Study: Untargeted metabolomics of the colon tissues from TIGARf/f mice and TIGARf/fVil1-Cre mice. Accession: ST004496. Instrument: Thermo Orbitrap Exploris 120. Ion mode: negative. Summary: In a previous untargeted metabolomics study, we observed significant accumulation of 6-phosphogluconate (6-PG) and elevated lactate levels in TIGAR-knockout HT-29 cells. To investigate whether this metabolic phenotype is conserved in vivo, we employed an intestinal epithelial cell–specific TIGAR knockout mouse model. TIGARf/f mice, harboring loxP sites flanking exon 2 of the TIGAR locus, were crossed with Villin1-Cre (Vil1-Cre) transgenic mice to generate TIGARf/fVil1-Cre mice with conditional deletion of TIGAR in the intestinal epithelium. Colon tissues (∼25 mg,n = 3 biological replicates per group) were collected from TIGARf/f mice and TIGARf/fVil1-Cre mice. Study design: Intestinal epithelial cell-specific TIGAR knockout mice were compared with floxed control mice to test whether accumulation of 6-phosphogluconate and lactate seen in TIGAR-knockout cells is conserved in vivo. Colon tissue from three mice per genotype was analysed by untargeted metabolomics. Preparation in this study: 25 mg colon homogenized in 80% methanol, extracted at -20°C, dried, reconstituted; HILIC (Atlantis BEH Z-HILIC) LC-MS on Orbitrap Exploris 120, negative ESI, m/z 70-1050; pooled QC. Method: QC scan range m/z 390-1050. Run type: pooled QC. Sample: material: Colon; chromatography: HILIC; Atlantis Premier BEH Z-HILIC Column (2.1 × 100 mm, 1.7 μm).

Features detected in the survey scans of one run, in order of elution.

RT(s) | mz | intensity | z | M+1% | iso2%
567 | 666.7731 | 1.6e4 | - | - | -
567 | 663.7989 | 1.5e4 | - | - | -
567 | 778.7701 | 1.3e4 | - | - | -
567 | 473.2822 | 2.5e4 | - | - | -
567 | 735.7766 | 1.8e4 | - | - | -
567 | 911.7656 | 1.3e4 | - | - | -
567 | 703.7454 | 1.2e4 | - | - | -
567 | 526.8685 | 1.1e4 | - | - | -
567 | 656.8308 | 4.3e4 | - | - | -
567 | 741.8084 | 3.2e4 | - | - | -
567 | 708.7602 | 1.4e4 | - | - | -
567 | 620.8076 | 1.4e4 | - | - | -
567 | 801.7634 | 1.2e4 | - | - | -
567 | 623.7814 | 1.1e4 | - | - | -
567 | 724.7334 | 1.1e4 | - | - | -
568 | 693.7920 | 1.8e4 | - | - | -
568 | 716.7853 | 1.2e4 | - | - | -
568 | 774.7440 | 1.1e4 | - | - | -
569 | 645.7862 | 2.0e4 | - | - | -
569 | 820.7551 | 1.4e4 | - | - | -
569 | 629.8126 | 3.2e4 | - | - | -
569 | 631.8101 | 1.5e4 | - | - | -
569 | 857.7236 | 1.2e4 | - | - | -
569 | 942.6999 | 1.1e4 | - | - | -
